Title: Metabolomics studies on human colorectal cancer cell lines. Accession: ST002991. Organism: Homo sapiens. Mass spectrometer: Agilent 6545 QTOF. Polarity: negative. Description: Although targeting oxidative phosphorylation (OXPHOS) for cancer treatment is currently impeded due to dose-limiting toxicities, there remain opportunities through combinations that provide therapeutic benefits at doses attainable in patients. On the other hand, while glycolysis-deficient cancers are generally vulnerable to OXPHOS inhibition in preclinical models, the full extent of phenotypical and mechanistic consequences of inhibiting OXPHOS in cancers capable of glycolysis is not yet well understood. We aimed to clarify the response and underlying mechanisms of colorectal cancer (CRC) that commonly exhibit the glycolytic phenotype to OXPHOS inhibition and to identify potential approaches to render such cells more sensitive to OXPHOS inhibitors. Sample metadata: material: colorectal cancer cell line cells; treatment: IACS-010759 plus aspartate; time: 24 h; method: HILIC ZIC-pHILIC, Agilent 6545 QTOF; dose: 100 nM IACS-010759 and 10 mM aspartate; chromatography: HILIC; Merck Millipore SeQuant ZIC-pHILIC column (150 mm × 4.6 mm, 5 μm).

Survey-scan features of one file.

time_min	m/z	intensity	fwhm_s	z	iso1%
30.14	538.959	1.4e4	5	1	13
30.14	638.953	1.3e4	7	1	16
30.14	181.006	1.2e4	5	-	-
30.14	194.988	1.2e4	7	-	-
30.14	388.990	1.2e4	6	-	-
30.15	230.986	5.9e4	6	1	5
30.15	231.003	2.6e4	6	-	-
30.15	294.982	1.8e4	5	-	-
30.15	380.976	1.1e4	55	-	-
30.17	280.982	5.1e4	8	1	7
30.17	344.978	3.6e4	9	1	8
30.17	281.002	2.6e4	9	-	-
30.17	344.999	1.8e4	9	-	-
30.18	252.998	3.3e4	96	-	-
30.18	560.875	1.7e4	111	-	-
30.19	234.023	1.6e4	118	1	16
30.19	297.152	1.1e4	71	1	24
30.21	253.018	2.9e4	98	1	15
30.21	190.014	1.9e4	126	-	-
30.21	336.918	1.3e4	9	-	-
30.21	76.981	1.2e4	14	-	-
30.22	417.072	6.7e4	114	1	25
30.22	417.095	3.7e4	114	-	-
30.22	311.168	2.9e4	91	1	23
30.22	434.099	1.6e4	52	-	-
30.23	435.083	7.8e4	97	-	-
30.23	435.104	4.1e4	32	-	-
30.23	336.898	2.5e4	9	-	-
30.23	494.969	2.0e4	68	-	-
30.23	440.874	1.3e4	11	-	-
30.23	255.233	1.2e4	85	-	-
30.24	234.004	3.2e4	119	1	16
30.25	337.905	3.4e4	91	-	-
30.25	146.025	1.3e4	128	-	-
30.26	394.976	3.0e4	18	1	12
30.26	330.979	2.2e4	17	-	-
30.26	1047.906	1.5e4	29	1	22
30.28	444.972	1.8e4	60	-	-
30.35	339.903	1.6e4	87	-	-
30.42	337.926	1.6e4	44	-	-
30.60	827.988	1.5e4	132	-	-
30.75	981.995	9.4e5	97	-	-
30.77	805.987	9.9e4	134	-	-
30.80	982.999	1.8e5	132	-	-
30.81	806.989	1.8e4	131	-	-
30.87	435.104	2.0e4	5	-	-
30.90	119.050	7.3e4	122	-	-
31.00	120.043	1.1e4	132	-	-
31.20	248.969	5.3e4	20	1	3
31.20	248.989	2.5e4	20	-	-
32.27	252.015	1.3e4	12	1	16
32.29	981.995	7.2e4	5	-	-
32.29	249.976	3.7e4	9	-	-
32.29	417.072	2.9e4	5	1	32
32.29	234.004	2.1e4	7	1	11
32.29	417.094	1.6e4	5	1	27
32.29	435.083	1.4e4	6	1	21
32.29	119.036	1.2e4	5	-	-
32.29	234.023	1.2e4	7	-	-
32.29	805.986	1.2e4	11	1	21
